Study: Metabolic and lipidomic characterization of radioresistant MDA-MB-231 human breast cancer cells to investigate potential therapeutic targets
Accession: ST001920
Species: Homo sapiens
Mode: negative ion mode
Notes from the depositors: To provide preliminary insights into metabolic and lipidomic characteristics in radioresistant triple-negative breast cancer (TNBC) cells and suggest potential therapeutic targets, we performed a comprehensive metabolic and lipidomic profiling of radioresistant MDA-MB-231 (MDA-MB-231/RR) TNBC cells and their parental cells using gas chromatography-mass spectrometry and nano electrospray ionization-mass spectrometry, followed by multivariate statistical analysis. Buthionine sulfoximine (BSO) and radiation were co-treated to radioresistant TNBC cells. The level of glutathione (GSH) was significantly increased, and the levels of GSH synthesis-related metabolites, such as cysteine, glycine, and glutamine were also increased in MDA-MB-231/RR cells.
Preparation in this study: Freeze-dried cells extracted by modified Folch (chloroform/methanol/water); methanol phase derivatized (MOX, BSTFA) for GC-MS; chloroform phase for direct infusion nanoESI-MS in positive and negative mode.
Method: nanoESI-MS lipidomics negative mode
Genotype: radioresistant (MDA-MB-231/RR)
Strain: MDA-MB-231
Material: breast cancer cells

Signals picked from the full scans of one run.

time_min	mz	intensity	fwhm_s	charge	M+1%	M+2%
0.42	560.0	3.3e3	1	-	-	-
0.42	721.6	3.8e3	8	-	-	-
0.42	861.5	3.2e3	4	-	-	-
0.42	642.0	3.0e3	10	-	-	-
0.42	569.4	2.9e3	4	-	-	-
0.43	536.6	6.6e3	1	-	-	-
0.43	597.2	4.4e3	3	-	-	-
0.43	790.6	4.2e3	1	-	-	-
0.43	591.0	4.1e3	3	-	-	-
0.43	790.7	3.6e3	1	-	-	-
0.43	1092.7	2.8e3	3	-	-	-
0.43	750.5	4.3e3	4	-	-	-
0.43	773.8	3.6e3	3	-	-	-
0.43	551.0	3.4e3	8	-	-	-
0.43	1060.4	2.9e3	5	-	-	-
0.43	534.4	5.0e3	2	-	-	-
0.43	595.4	4.9e3	3	-	-	-
0.43	750.7	3.7e3	2	-	-	-
0.43	1041.0	3.4e3	2	-	-	-
0.43	820.4	3.2e3	5	-	-	-
0.43	578.0	6.9e3	12	-	-	-
0.43	761.0	5.4e3	3	-	-	-
0.43	615.5	4.1e3	4	-	-	-
0.43	1090.4	2.9e3	8	-	-	-
0.44	583.1	6.9e3	4	-	-	-
0.44	590.0	5.5e3	8	-	-	-
0.44	835.6	4.5e3	1	-	-	-
0.44	806.6	4.5e3	6	-	-	-
0.44	1068.3	3.6e3	12	-	-	-
0.44	693.5	3.1e3	9	-	-	-
0.44	582.4	6.3e3	4	-	-	-
0.44	596.4	6.2e3	3	-	-	-
0.44	790.4	5.0e3	3	-	-	-
0.44	883.6	4.1e3	2	-	-	-
0.44	510.7	4.1e3	1	-	-	-
0.44	1040.5	3.9e3	6	-	-	-
0.44	598.0	3.3e3	3	-	-	-
0.44	510.4	3.0e3	3	-	-	-
0.44	656.8	3.0e3	2	-	-	-
0.44	1086.4	3.0e3	2	-	-	-
0.44	746.5	3.0e3	5	-	-	-
0.44	598.9	2.8e3	6	-	-	-
0.44	1059.2	2.7e3	6	-	-	-
0.44	608.6	6.7e3	15	-	-	-
0.44	580.0	4.6e3	4	-	-	-
0.44	606.2	4.3e3	7	-	-	-
0.44	591.0	3.9e3	9	-	-	-
0.44	1056.7	3.1e3	5	-	-	-
0.44	1044.8	2.7e3	3	-	-	-
0.44	762.4	4.1e3	7	1	53	-
0.44	631.7	3.5e3	8	-	-	-
0.44	630.9	3.4e3	6	-	-	-
0.44	791.4	3.2e3	2	-	-	-
0.44	549.0	2.8e3	3	-	-	-
0.45	608.2	6.9e3	14	-	-	-
0.45	612.0	6.6e3	6	-	-	-
0.45	588.1	5.6e3	7	-	-	-
0.45	593.6	5.2e3	2	-	-	-
0.45	598.2	4.7e3	7	-	-	-
0.45	577.4	4.4e3	9	-	-	-
0.45	639.8	3.6e3	4	-	-	-
0.45	617.8	3.1e3	5	-	-	-
0.45	536.4	6.9e3	2	-	-	-
0.45	616.5	4.6e3	2	-	-	-
0.45	759.2	4.5e3	7	-	-	-
0.45	833.4	3.4e3	17	-	-	-
0.45	746.5	3.1e3	3	-	-	-
0.45	624.0	2.9e3	10	-	-	-
0.45	744.8	2.8e3	1	-	-	-
0.45	748.6	6.4e3	3	-	-	-
0.45	758.1	5.2e3	4	-	-	-
0.45	864.5	3.4e3	5	-	-	-
0.45	821.5	2.9e3	6	-	-	-
0.45	623.1	2.9e3	13	-	-	-
0.45	844.5	2.8e3	1	-	-	-
0.45	558.7	6.9e3	5	-	-	-
0.45	582.3	6.2e3	9	-	-	-
0.45	630.5	4.5e3	11	-	-	-
0.45	551.9	3.9e3	5	-	-	-
0.45	816.4	3.4e3	3	-	-	-
0.45	818.3	6.1e3	7	-	-	-
0.45	556.6	4.3e3	5	-	-	-
0.45	617.3	3.5e3	3	-	-	-
0.45	1067.6	3.4e3	7	-	-	-
0.45	552.6	3.0e3	1	-	-	-
0.45	791.4	3.0e3	3	-	-	-
0.46	595.8	6.5e3	2	-	-	-
0.46	615.6	6.0e3	3	-	-	-
0.46	719.6	5.1e3	9	1	50	-
0.46	1014.4	3.9e3	2	-	-	-
0.46	540.0	3.7e3	3	-	-	-
0.46	637.0	2.9e3	17	-	-	-
0.46	831.8	3.7e3	13	-	-	-
0.46	862.6	2.8e3	4	-	-	-
0.46	764.4	2.7e3	9	-	-	-
0.46	559.3	6.5e3	2	-	-	-
0.46	718.6	6.3e3	5	1	46	-
0.46	790.4	5.5e3	2	-	-	-
0.46	581.1	4.4e3	9	-	-	-
0.46	618.0	4.2e3	8	-	-	-
